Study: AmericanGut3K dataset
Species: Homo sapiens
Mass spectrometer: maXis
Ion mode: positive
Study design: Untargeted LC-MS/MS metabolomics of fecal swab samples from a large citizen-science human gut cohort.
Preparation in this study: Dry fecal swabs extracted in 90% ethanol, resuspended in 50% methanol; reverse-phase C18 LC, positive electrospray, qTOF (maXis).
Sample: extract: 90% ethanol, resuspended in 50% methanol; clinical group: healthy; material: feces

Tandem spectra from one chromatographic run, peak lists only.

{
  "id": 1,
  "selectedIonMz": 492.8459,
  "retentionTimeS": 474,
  "peaks": [[89.0592,0.26],[133.0851,0.22],[177.1136,0.11],[221.1391,0.08],[311.2946,1.00],[312.2963,0.18]]
}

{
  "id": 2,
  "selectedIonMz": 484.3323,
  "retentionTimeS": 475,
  "peaks": [[89.0579,0.08],[95.0840,0.05],[109.1032,0.05],[166.0896,0.08],[177.1102,0.04],[188.1022,0.04],[267.2672,0.07],[311.2949,1.00],[312.2974,0.22],[313.3024,0.04]]
}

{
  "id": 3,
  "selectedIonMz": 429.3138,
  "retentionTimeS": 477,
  "peaks": [[89.0585,0.43],[95.0813,0.10],[133.0855,0.49],[171.1378,0.07],[177.1123,0.35],[178.1161,0.05],[221.1401,0.06],[267.2624,0.07],[311.2939,1.00],[312.2987,0.23]]
}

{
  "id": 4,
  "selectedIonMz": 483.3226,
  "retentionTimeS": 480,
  "peaks": [[131.0744,0.08],[152.1123,0.08],[157.0670,0.07],[161.0737,0.07],[165.1623,0.08],[203.1816,0.07],[244.0362,0.12],[288.0608,0.07],[313.2776,0.07],[483.3297,1.00]]
}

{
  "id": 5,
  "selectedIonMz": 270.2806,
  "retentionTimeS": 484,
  "peaks": [[97.1016,0.06],[132.9500,0.07],[231.8833,0.05],[251.1887,0.06],[270.2820,1.00]]
}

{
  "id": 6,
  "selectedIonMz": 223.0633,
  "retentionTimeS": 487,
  "peaks": [[156.9796,0.35],[177.9587,0.29],[191.0015,0.55],[192.9942,0.32],[196.9685,0.34],[200.9724,0.82],[201.9759,0.45],[207.0293,0.46],[209.0119,1.00],[223.0605,0.86]]
}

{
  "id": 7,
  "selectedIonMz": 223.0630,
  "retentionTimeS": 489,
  "peaks": [[155.9721,0.43],[159.8969,0.29],[182.9619,0.29],[189.0181,0.26],[190.9969,0.63],[200.9749,0.76],[204.1873,0.40],[207.0269,0.32],[209.0111,0.33],[223.0615,1.00]]
}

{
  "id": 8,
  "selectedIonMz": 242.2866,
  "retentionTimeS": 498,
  "peaks": [[85.0998,0.11],[107.8778,0.02],[179.1168,0.02],[199.2272,0.02],[201.0499,0.03],[238.9865,0.02],[242.2838,1.00]]
}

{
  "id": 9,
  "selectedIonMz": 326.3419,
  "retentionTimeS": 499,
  "peaks": [[97.0984,0.12],[116.9704,0.06],[151.1415,0.06],[187.1453,0.08],[243.8642,0.06],[283.1587,0.06],[284.2960,0.14],[310.3117,0.07],[324.3192,0.08],[326.3441,1.00]]
}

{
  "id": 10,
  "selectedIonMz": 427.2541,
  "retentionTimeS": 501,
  "peaks": [[109.1006,1.00],[110.1037,0.10],[179.0001,0.09],[197.0182,0.13],[198.9879,0.09],[213.0067,0.23],[228.9985,0.12],[393.3696,0.10],[409.3215,0.08],[427.2500,0.12]]
}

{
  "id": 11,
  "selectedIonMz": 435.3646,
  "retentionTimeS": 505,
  "peaks": [[98.9828,1.00],[116.9931,0.14],[166.9801,0.05],[175.0073,0.05],[191.1046,0.06],[229.0013,0.06],[283.2646,0.11],[391.0276,0.06],[432.3460,0.09],[433.2932,0.08]]
}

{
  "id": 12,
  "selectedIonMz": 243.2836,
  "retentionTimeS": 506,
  "peaks": [[85.1050,1.00],[152.1167,0.17]]
}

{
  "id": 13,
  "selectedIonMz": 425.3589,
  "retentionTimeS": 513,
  "peaks": [[86.0966,0.05],[121.0962,0.04],[161.0557,0.04],[218.0843,0.07],[224.1359,0.04],[227.1787,0.04],[230.2587,0.05],[333.1388,0.07],[423.3328,0.06],[425.3607,1.00]]
}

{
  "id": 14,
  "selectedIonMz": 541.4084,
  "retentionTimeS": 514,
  "peaks": [[87.0430,0.19],[117.0898,0.04],[157.1292,0.03],[175.1369,0.05],[213.1641,0.03],[233.1833,0.04],[283.2807,0.03],[311.2950,0.03],[373.2736,0.03],[541.4081,1.00]]
}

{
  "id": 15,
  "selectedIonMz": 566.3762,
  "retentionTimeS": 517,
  "peaks": [[133.0856,0.16],[183.1768,0.10],[227.1994,1.00],[228.2065,0.16],[233.1717,0.12],[255.2320,0.11],[282.2816,0.09],[310.3111,0.12],[327.3432,0.11],[566.3770,0.75]]
}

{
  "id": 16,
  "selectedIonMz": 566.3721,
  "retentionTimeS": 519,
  "peaks": [[175.1333,0.12],[227.2008,0.98],[228.2003,0.19],[255.2332,0.21],[281.2900,0.14],[282.2790,0.13],[283.2661,0.16],[310.3141,0.17],[563.9006,0.26],[566.3687,1.00]]
}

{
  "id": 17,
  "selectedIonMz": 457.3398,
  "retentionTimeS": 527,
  "peaks": [[90.0613,0.07],[95.0839,0.09],[174.1453,0.09],[187.1526,0.11],[221.2281,0.07],[227.2013,0.22],[329.2344,0.08],[408.1914,0.09],[455.5175,0.10],[457.3365,1.00]]
}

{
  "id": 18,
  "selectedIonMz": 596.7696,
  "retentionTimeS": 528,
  "peaks": [[86.0596,1.00],[87.0424,0.51],[117.0899,0.46],[131.1010,0.65],[144.1004,0.59],[145.0830,0.43],[175.1312,0.58],[227.2008,0.53],[310.3109,0.45],[593.5976,0.38]]
}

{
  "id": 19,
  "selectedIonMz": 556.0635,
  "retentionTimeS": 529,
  "peaks": [[81.0292,0.19],[117.0894,1.00],[175.1339,0.82],[186.1250,0.35],[215.1467,0.26],[227.2014,0.19],[233.1772,0.24],[244.1659,0.17],[553.4103,0.74],[554.4178,0.50]]
}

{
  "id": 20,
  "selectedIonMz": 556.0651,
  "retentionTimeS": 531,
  "peaks": [[99.0816,0.14],[117.0907,1.00],[124.0876,0.16],[137.1068,0.16],[157.1023,0.23],[175.1313,0.35],[186.1246,0.36],[204.1569,0.15],[227.1984,0.18],[233.1720,0.40]]
}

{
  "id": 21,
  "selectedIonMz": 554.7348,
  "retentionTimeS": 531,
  "peaks": [[81.0322,0.35],[87.0433,0.16],[115.0765,0.17],[117.0895,1.00],[175.1356,0.58],[186.1232,0.18],[215.1474,0.14],[227.2011,0.20],[233.1756,0.50],[244.1617,0.15]]
}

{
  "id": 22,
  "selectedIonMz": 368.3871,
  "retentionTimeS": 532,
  "peaks": [[158.1926,0.04],[183.1860,0.04],[200.2001,0.06],[228.2399,0.04],[249.1958,0.04],[281.0534,0.04],[324.3168,0.05],[351.2853,0.03],[363.8100,0.04],[368.3894,1.00]]
}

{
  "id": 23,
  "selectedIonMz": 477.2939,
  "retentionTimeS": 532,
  "peaks": [[98.9836,1.00],[100.9884,0.03],[116.9954,0.06],[253.0435,0.03],[267.1724,0.15],[435.3652,0.15]]
}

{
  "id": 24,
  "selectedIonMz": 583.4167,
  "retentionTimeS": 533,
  "peaks": [[89.0586,0.13],[103.0724,0.15],[115.0721,0.17],[117.0904,0.14],[158.1245,0.11],[255.2309,0.13],[267.9492,0.15],[558.0146,0.11],[580.5173,0.17],[583.4154,1.00]]
}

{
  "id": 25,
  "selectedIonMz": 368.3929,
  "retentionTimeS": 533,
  "peaks": [[87.0433,0.06],[107.0833,0.09],[135.1208,0.06],[144.1367,0.15],[166.1650,0.11],[184.1747,0.07],[256.2657,0.05],[323.2584,0.05],[349.3226,0.04],[368.3874,1.00]]
}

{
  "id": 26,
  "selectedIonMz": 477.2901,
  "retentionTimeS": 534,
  "peaks": [[98.9830,1.00],[116.9946,0.10],[267.1713,0.10],[435.3600,0.22]]
}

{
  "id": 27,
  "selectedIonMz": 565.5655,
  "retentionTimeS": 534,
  "peaks": [[117.0912,0.66],[175.1287,0.44],[227.2021,0.38],[282.2801,0.74],[283.2717,0.49],[299.3017,0.32],[309.3282,0.31],[310.3074,0.62],[327.3311,0.28],[565.5699,1.00]]
}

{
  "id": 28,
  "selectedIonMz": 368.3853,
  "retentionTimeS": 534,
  "peaks": [[87.0383,0.08],[127.1079,0.07],[144.1380,0.11],[149.1297,0.06],[162.1301,0.06],[166.1578,0.06],[279.2448,0.07],[349.3236,0.11],[366.3202,0.07],[368.3898,1.00]]
}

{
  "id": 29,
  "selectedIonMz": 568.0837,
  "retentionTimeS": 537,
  "peaks": [[117.0894,1.00],[146.1115,0.19],[175.1337,0.88],[233.1746,0.23],[282.2770,0.55],[299.3040,0.22],[310.3091,0.79],[328.3361,0.16],[565.5673,0.76],[566.5688,0.69]]
}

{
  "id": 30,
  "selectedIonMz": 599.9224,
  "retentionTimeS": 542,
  "peaks": [[87.0451,0.72],[89.0556,0.49],[117.0909,0.62],[171.1399,0.28],[179.1173,0.27],[227.1993,1.00],[228.2034,0.27],[255.2327,0.95],[597.4390,0.38],[599.9237,0.41]]
}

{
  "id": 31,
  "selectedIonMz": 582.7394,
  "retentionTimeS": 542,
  "peaks": [[117.0916,0.74],[161.1192,0.20],[175.1331,0.56],[186.1219,0.23],[227.1992,0.29],[255.2311,0.62],[323.3010,0.22],[324.2870,0.22],[580.3906,0.48],[580.8966,1.00]]
}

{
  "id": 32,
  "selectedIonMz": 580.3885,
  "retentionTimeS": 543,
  "peaks": [[79.0530,0.08],[215.1411,0.08],[227.1967,0.08],[244.1700,0.10],[255.2316,0.27],[282.2843,0.17],[310.3097,0.10],[418.2909,0.08],[578.4250,0.10],[580.3899,1.00]]
}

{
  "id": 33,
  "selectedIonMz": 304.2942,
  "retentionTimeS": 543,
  "peaks": [[80.0484,1.00],[156.0871,0.25],[184.1101,0.47],[193.0846,0.44],[199.1648,0.27],[270.1139,0.41],[271.0649,0.22],[302.1740,0.46]]
}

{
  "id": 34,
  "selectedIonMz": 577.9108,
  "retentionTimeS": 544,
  "peaks": [[81.0311,0.62],[117.0902,1.00],[157.1040,0.41],[175.1353,0.57],[186.1255,0.73],[215.1450,0.73],[227.2021,0.30],[282.2804,0.36],[302.2050,0.39],[575.3718,0.39]]
}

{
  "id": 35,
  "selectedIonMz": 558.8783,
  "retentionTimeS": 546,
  "peaks": [[88.0498,0.23],[95.0885,0.26],[117.0923,0.25],[124.0869,1.00],[195.1225,0.23],[282.2765,0.42],[515.3265,0.35],[556.5306,0.23],[557.3643,0.36],[558.8796,0.48]]
}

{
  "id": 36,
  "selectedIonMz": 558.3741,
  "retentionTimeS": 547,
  "peaks": [[87.0449,0.42],[118.0944,0.27],[124.0873,1.00],[125.0889,0.17],[255.2340,0.38],[283.2584,0.19],[349.2588,0.15],[556.3929,0.16],[556.5355,0.16],[558.3774,0.82]]
}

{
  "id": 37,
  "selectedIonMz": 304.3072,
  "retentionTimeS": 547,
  "peaks": [[113.0625,1.00],[251.9108,0.95],[287.1942,0.91]]
}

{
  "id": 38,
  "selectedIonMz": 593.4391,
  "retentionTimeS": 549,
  "peaks": [[81.0302,0.22],[117.0899,0.93],[146.1132,0.23],[157.1022,0.19],[175.1314,1.00],[186.1243,0.69],[215.1456,0.45],[233.1707,0.38],[244.1649,0.28],[310.3080,0.47]]
}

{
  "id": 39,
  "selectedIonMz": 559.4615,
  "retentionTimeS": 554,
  "peaks": [[95.0862,0.04],[124.0855,0.07],[167.8896,0.04],[171.1342,0.11],[199.1694,0.06],[227.2009,1.00],[228.2057,0.08],[255.2360,0.06],[283.2679,0.13],[515.3175,0.05]]
}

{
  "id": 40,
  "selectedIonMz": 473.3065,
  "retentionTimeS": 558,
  "peaks": [[98.9835,1.00],[116.9936,0.12],[118.9874,0.05],[127.1464,0.05],[267.1729,0.12],[303.2334,0.05],[359.1297,0.04],[420.2415,0.06],[435.3625,0.11],[471.3254,0.43]]
}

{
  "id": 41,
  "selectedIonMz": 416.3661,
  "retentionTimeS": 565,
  "peaks": [[119.0878,0.12],[150.0614,0.10],[151.0747,0.63],[152.0795,0.16],[164.0818,0.12],[191.1057,0.21],[192.1105,0.12],[205.1241,0.14],[219.1388,0.10],[416.3635,1.00]]
}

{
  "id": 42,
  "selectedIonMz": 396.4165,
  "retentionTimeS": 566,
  "peaks": [[83.0851,0.05],[117.0546,0.06],[157.0988,0.06],[172.1611,0.06],[190.9155,0.06],[227.2070,0.07],[270.3149,0.06],[374.3690,0.09],[394.2140,0.12],[396.4190,1.00]]
}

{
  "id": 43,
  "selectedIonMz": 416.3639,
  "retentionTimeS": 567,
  "peaks": [[81.0691,0.03],[123.0815,0.02],[138.0710,0.02],[150.0693,0.05],[151.0752,0.67],[152.0816,0.07],[177.0909,0.09],[191.1073,0.20],[205.1234,0.04],[416.3650,1.00]]
}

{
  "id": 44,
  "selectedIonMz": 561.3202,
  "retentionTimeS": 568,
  "peaks": [[124.0870,0.39],[281.2941,0.10],[282.2759,0.38],[309.3275,0.10],[310.3092,0.27],[544.5134,0.10],[559.3369,0.08],[559.3846,1.00],[559.5186,0.08],[561.3233,0.92]]
}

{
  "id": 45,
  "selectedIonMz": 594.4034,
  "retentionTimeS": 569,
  "peaks": [[186.1206,0.11],[222.1456,0.12],[255.2357,0.11],[283.2666,0.15],[310.3167,0.33],[311.2903,0.14],[311.3134,0.13],[327.3394,0.16],[591.9288,0.11],[594.4047,1.00]]
}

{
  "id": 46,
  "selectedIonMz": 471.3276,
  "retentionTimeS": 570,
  "peaks": [[98.9839,0.13],[113.1292,0.07],[137.0060,0.06],[149.0445,0.06],[212.2345,0.07],[233.2248,0.08],[291.2378,0.07],[319.1334,0.06],[409.2938,0.06],[471.3327,1.00]]
}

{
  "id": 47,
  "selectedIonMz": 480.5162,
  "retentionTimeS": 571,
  "peaks": [[87.0446,0.24],[98.9840,0.82],[99.0102,0.10],[100.9878,0.15],[256.2614,0.13],[257.2696,0.09],[436.3625,0.12],[446.3701,0.09],[465.3800,0.17],[480.5184,1.00]]
}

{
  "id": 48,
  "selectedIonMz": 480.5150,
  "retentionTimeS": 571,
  "peaks": [[98.9834,0.77],[145.0837,0.07],[156.9930,0.08],[267.1569,0.08],[268.1834,0.08],[334.2562,0.06],[412.0934,0.08],[435.3521,0.07],[435.3776,0.08],[480.5175,1.00]]
}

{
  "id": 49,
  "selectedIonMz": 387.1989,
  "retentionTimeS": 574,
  "peaks": [[111.0427,0.04],[127.1529,0.09],[273.2168,0.05],[324.3307,0.03],[339.3556,0.06],[371.2291,0.09],[385.2546,0.36],[385.2955,0.16],[385.3487,0.08],[387.1978,1.00]]
}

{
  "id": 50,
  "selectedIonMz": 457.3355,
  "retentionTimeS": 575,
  "peaks": [[93.0677,0.08],[133.0889,0.06],[153.1293,0.07],[217.1624,0.07],[338.2461,0.04],[411.2718,0.10],[418.9795,0.05],[455.1973,0.09],[455.3403,0.07],[457.3422,1.00]]
}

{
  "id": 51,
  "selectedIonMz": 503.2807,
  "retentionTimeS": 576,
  "peaks": [[131.0662,0.10],[163.0456,0.08],[223.1615,0.11],[442.9987,0.08],[457.2874,0.11],[458.2952,0.15],[459.3400,0.08],[501.3581,0.18],[501.4124,0.07],[503.2829,1.00]]
}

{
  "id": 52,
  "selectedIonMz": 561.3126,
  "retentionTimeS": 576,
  "peaks": [[115.0808,0.09],[124.0822,0.19],[125.0786,0.09],[282.2793,0.39],[310.3118,0.31],[327.3302,0.10],[515.3253,0.09],[516.2972,0.09],[558.3703,0.10],[559.3850,1.00]]
}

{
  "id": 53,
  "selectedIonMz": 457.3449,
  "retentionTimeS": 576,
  "peaks": [[95.0899,0.05],[165.0838,0.05],[197.0764,0.04],[368.2223,0.03],[411.2709,0.05],[429.7440,0.04],[457.3407,1.00]]
}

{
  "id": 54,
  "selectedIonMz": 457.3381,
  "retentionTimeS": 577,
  "peaks": [[83.0830,0.09],[242.9572,0.08],[288.1220,0.06],[289.1487,0.10],[309.2719,0.07],[311.3030,0.10],[426.2815,0.06],[454.3864,0.07],[455.3351,0.09],[457.3403,1.00]]
}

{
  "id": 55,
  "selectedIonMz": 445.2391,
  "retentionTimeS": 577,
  "peaks": [[130.8269,0.11],[163.0744,0.11],[359.0301,0.07],[380.9881,0.09],[399.2281,0.08],[443.3042,0.65],[443.4832,0.08],[445.2427,1.00]]
}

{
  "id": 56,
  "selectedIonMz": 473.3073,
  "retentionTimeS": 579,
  "peaks": [[98.9833,0.81],[108.0876,0.06],[116.9917,0.12],[141.1687,0.08],[242.2772,0.05],[267.1730,0.15],[421.2875,0.05],[435.3485,0.13],[471.3269,1.00],[473.3066,0.16]]
}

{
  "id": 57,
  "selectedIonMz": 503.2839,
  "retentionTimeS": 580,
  "peaks": [[171.1362,0.05],[319.1343,0.05],[376.0046,0.06],[400.2317,0.04],[409.1015,0.06],[443.4140,0.05],[457.2804,0.22],[499.3409,0.04],[501.3394,0.07],[503.2851,1.00]]
}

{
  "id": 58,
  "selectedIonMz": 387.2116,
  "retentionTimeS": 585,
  "peaks": [[82.0725,0.32],[84.0892,0.27],[262.2209,0.27],[327.0032,0.23],[340.3497,0.28],[341.1892,0.81],[372.2258,0.21],[385.2595,1.00]]
}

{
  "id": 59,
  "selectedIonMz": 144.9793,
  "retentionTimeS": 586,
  "peaks": [[118.0668,0.05],[121.9654,1.00]]
}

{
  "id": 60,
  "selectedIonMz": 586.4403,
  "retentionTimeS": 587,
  "peaks": [[165.0624,0.56],[310.3215,0.58],[311.2877,0.50],[415.3065,0.52],[530.3818,0.79],[531.3736,0.56],[560.2501,0.46],[567.4472,0.52],[582.8766,0.69],[584.4702,1.00]]
}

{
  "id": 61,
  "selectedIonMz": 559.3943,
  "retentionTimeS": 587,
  "peaks": [[81.0679,0.38],[87.0430,1.00],[175.1348,0.49],[177.1061,0.40],[266.2871,0.44],[515.3115,0.60],[531.3704,0.39],[538.5117,0.50],[557.3445,0.41],[557.5333,0.49]]
}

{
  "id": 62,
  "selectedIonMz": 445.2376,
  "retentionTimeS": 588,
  "peaks": [[149.0207,0.04],[175.1321,0.03],[223.0631,0.03],[250.2036,0.06],[371.2240,0.05],[399.2383,0.10],[443.2173,0.04],[443.2987,0.16],[443.3293,0.28],[445.2409,1.00]]
}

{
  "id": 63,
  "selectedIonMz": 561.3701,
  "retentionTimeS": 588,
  "peaks": [[117.0906,0.09],[124.0913,0.16],[299.3064,0.16],[310.3086,0.10],[395.2202,0.09],[438.2462,0.08],[515.3350,0.18],[516.3172,0.08],[559.3787,1.00],[559.5162,0.21]]
}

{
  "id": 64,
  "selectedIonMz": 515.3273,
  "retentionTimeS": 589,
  "peaks": [[84.0446,1.00],[98.9864,0.90],[219.2101,0.37],[276.1145,0.47],[349.9295,0.38],[435.3402,0.49],[469.2910,0.41],[473.2646,0.51],[513.2899,0.55],[513.5151,0.52]]
}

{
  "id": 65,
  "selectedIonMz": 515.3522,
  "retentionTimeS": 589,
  "peaks": [[84.0415,0.19],[98.9846,0.21],[241.0905,0.04],[256.2625,0.04],[274.2711,0.04],[343.8256,0.04],[395.2396,0.05],[469.3199,0.05],[513.3823,0.04],[515.3561,1.00]]
}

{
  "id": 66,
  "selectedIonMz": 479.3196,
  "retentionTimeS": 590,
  "peaks": [[98.9833,1.00],[116.9947,0.23],[203.1246,0.06],[266.2858,0.06],[267.1717,0.16],[311.1399,0.07],[311.3005,0.08],[435.3563,0.19],[461.4775,0.06],[479.3245,0.82]]
}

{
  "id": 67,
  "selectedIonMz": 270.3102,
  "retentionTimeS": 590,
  "peaks": [[85.1012,0.06],[102.0925,0.09],[111.0807,0.05],[153.1079,0.06],[187.0587,0.08],[225.1977,0.06],[229.2412,0.07],[239.1217,0.04],[270.3142,1.00]]
}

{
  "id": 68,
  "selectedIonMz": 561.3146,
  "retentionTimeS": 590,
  "peaks": [[124.0850,0.13],[279.2290,0.11],[281.2887,0.14],[299.3064,0.09],[310.3130,0.09],[327.3483,0.12],[457.2691,0.11],[515.3201,0.15],[559.3834,1.00],[559.5135,0.26]]
}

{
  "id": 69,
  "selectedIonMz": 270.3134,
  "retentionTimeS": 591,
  "peaks": [[85.1028,0.05],[90.0552,0.07],[113.1285,0.05],[211.1732,0.07],[268.2714,0.06],[270.3158,1.00]]
}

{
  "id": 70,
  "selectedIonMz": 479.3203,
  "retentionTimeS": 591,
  "peaks": [[98.9840,1.00],[100.9894,0.06],[116.9933,0.07],[415.2748,0.08],[435.3607,0.13],[436.3640,0.08],[437.9573,0.06],[459.2173,0.06],[477.3704,0.06],[479.3274,0.85]]
}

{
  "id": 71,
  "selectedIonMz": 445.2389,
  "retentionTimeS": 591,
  "peaks": [[97.1043,0.05],[133.0854,0.05],[147.0872,0.09],[165.1284,0.06],[296.3420,0.06],[331.0602,0.06],[399.2180,0.07],[443.2994,0.16],[443.3372,0.19],[445.2407,1.00]]
}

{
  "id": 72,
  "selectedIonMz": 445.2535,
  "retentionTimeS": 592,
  "peaks": [[122.0337,0.25],[206.1253,0.25],[285.8152,0.21],[303.1215,0.25],[360.0179,0.17],[397.2672,0.20],[399.2331,0.58],[426.3293,0.25],[443.2990,0.82],[443.3349,1.00]]
}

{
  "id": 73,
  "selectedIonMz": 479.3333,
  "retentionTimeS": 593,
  "peaks": [[98.9831,1.00],[109.0998,0.10],[116.9892,0.10],[267.1728,0.37],[303.8065,0.07],[310.2730,0.08],[311.1440,0.20],[405.8052,0.11],[432.9641,0.08],[435.3611,0.24]]
}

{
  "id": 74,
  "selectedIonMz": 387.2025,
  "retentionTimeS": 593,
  "peaks": [[283.1784,0.09],[310.3024,0.08],[327.3436,0.12],[341.1896,0.16],[342.1897,0.16],[367.1864,0.08],[372.2387,0.13],[385.2207,0.19],[385.2591,0.38],[387.1976,1.00]]
}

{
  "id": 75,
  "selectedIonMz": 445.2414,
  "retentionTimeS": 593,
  "peaks": [[89.0583,0.04],[183.0598,0.04],[291.2152,0.06],[399.1951,0.05],[399.2295,0.18],[443.2520,0.08],[443.2964,0.28],[443.3390,0.38],[443.3940,0.05],[445.2393,1.00]]
}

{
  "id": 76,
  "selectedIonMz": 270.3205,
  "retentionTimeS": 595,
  "peaks": [[85.0963,0.05],[161.1038,0.07],[187.1052,0.09],[270.3168,1.00]]
}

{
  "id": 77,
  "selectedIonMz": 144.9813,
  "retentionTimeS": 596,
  "peaks": [[121.9663,1.00],[131.9634,0.11],[144.9800,0.27]]
}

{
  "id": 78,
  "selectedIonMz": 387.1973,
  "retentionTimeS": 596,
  "peaks": [[283.1578,0.07],[287.1563,0.06],[295.1809,0.05],[304.9812,0.07],[341.1909,0.15],[385.2209,0.08],[385.2573,0.28],[385.3463,0.04],[387.1966,1.00]]
}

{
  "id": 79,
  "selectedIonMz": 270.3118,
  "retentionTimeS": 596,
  "peaks": [[85.1033,0.51],[105.0726,0.63],[124.0852,0.54],[125.0824,0.63],[189.1136,0.73],[250.9955,1.00]]
}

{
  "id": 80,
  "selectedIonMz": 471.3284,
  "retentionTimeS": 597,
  "peaks": [[89.0460,0.10],[259.0514,0.07],[301.1204,0.07],[468.3019,0.06],[468.4186,0.08],[468.5321,0.06],[469.2611,0.07],[469.3126,0.15],[469.4197,0.06],[471.3247,1.00]]
}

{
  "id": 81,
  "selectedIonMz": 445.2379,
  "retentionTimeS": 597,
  "peaks": [[189.1689,0.05],[192.1745,0.04],[208.1622,0.06],[253.8758,0.05],[278.9724,0.05],[360.0326,0.04],[399.2346,0.06],[443.3018,0.22],[443.3316,0.18],[445.2410,1.00]]
}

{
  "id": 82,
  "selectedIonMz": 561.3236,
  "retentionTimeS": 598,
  "peaks": [[90.9776,0.08],[264.2700,0.14],[300.2895,0.09],[311.3116,0.09],[457.2786,0.13],[515.3148,0.10],[546.5365,0.13],[559.3839,1.00],[559.5114,0.20],[561.3282,0.87]]
}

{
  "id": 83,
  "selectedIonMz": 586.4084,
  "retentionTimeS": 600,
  "peaks": [[115.0769,0.32],[227.2023,0.28],[264.2795,0.46],[325.3293,0.28],[427.2090,0.28],[449.4025,0.43],[495.9787,0.29],[566.5556,0.29],[584.4117,0.88],[586.4116,1.00]]
}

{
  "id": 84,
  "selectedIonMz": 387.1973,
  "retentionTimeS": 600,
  "peaks": [[80.9440,0.04],[89.0595,0.04],[225.0434,0.04],[327.2189,0.05],[341.1952,0.30],[342.2063,0.05],[350.3915,0.06],[385.2559,0.45],[385.3062,0.07],[387.2002,1.00]]
}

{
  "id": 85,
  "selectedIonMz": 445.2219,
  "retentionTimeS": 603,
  "peaks": [[84.9317,0.22],[229.1860,0.23],[259.0848,0.23],[304.9911,0.23],[333.2378,0.23],[386.3955,0.25],[399.2329,0.55],[429.9849,0.22],[443.2965,1.00],[443.3329,0.86]]
}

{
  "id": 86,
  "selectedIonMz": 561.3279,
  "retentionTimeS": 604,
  "peaks": [[256.2397,0.06],[282.2781,0.17],[283.2173,0.08],[290.3605,0.06],[479.3200,0.10],[515.3176,0.17],[536.2360,0.08],[559.3810,1.00],[559.5198,0.29],[561.3237,0.98]]
}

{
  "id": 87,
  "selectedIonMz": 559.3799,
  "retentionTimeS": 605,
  "peaks": [[87.0429,0.17],[90.9747,0.07],[126.0503,0.07],[133.0926,0.07],[261.1673,0.06],[283.0160,0.07],[284.2663,0.06],[556.4603,0.06],[557.3735,0.19],[559.3834,1.00]]
}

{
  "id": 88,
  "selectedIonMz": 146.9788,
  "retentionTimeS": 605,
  "peaks": [[123.9631,1.00],[132.9627,0.04],[133.9583,0.19],[146.9784,0.30]]
}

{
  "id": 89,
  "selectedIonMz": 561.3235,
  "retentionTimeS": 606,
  "peaks": [[124.0872,0.06],[203.1259,0.04],[240.2409,0.04],[310.3156,0.07],[515.3184,0.04],[516.3393,0.05],[559.2439,0.04],[559.3826,1.00],[559.5159,0.15],[561.3237,0.70]]
}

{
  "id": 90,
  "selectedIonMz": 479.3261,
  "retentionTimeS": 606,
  "peaks": [[87.0405,0.05],[98.9843,0.16],[124.9393,0.07],[267.1735,0.06],[299.3098,0.05],[311.1264,0.07],[311.2897,0.06],[435.2173,0.05],[435.3341,0.06],[479.3259,1.00]]
}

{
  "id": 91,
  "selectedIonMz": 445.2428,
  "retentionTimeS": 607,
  "peaks": [[80.9463,0.05],[107.9651,0.05],[144.0907,0.05],[298.3100,0.05],[399.2362,0.12],[430.0193,0.06],[442.2856,0.04],[443.2432,0.04],[443.3256,0.28],[445.2427,1.00]]
}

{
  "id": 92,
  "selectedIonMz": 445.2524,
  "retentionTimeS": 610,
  "peaks": [[87.0425,0.27],[107.9643,0.32],[119.9634,0.33],[147.1197,0.28],[336.3181,0.25],[353.2300,0.21],[399.2447,0.35],[416.3387,0.21],[443.2923,1.00],[443.3418,0.56]]
}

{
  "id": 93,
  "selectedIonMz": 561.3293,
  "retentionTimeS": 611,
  "peaks": [[124.0832,0.06],[128.0710,0.05],[154.0603,0.05],[299.1466,0.06],[310.3120,0.10],[399.2251,0.05],[419.2489,0.05],[559.3809,1.00],[559.5252,0.12],[561.3267,0.94]]
}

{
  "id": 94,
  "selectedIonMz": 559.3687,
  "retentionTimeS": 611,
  "peaks": [[87.0432,1.00],[124.0388,0.42],[145.0869,0.31],[227.1167,0.32],[441.3245,0.39],[474.2832,0.51],[499.3555,0.31],[555.4324,0.31],[557.2458,0.32],[557.3962,0.78]]
}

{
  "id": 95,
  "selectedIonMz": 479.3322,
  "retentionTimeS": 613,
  "peaks": [[87.0443,0.25],[98.9842,1.00],[180.9989,0.41],[242.1432,0.30],[251.2030,0.34],[267.1787,0.24],[311.1340,0.63],[318.9990,0.26],[436.3657,0.33],[477.2831,0.44]]
}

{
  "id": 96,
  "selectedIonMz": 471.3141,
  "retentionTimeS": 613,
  "peaks": [[95.0846,0.57],[147.0054,0.43],[244.9872,0.73],[268.3044,0.43],[302.1874,0.45],[345.2721,1.00],[353.1308,0.91],[412.2527,0.52],[419.2281,0.50],[469.4156,0.45]]
}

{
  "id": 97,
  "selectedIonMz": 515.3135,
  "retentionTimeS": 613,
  "peaks": [[223.2129,0.68],[229.1024,0.68],[256.2732,1.00],[283.0960,0.95],[301.2429,0.76],[355.8747,0.97],[469.3099,0.70],[511.3899,0.92],[512.3696,0.92],[513.3561,0.73]]
}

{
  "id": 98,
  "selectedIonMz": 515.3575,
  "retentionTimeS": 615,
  "peaks": [[80.9515,0.06],[174.1549,0.07],[226.8942,0.07],[337.8065,0.07],[372.2304,0.06],[469.3132,0.06],[489.8324,0.07],[513.3429,0.10],[513.3795,0.07],[515.3506,1.00]]
}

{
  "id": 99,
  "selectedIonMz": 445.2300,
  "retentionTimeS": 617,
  "peaks": [[265.1834,0.24],[270.1526,0.15],[341.1916,0.16],[353.2451,0.28],[380.9597,0.22],[399.2375,0.26],[400.2451,0.32],[441.3884,0.18],[443.2981,0.52],[443.3332,1.00]]
}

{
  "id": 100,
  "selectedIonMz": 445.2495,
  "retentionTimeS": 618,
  "peaks": [[289.2193,0.25],[295.1910,0.42],[341.1927,0.26],[343.1199,0.21],[375.1698,0.22],[399.2259,0.62],[400.2347,0.53],[443.2101,0.25],[443.2966,0.78],[443.3368,1.00]]
}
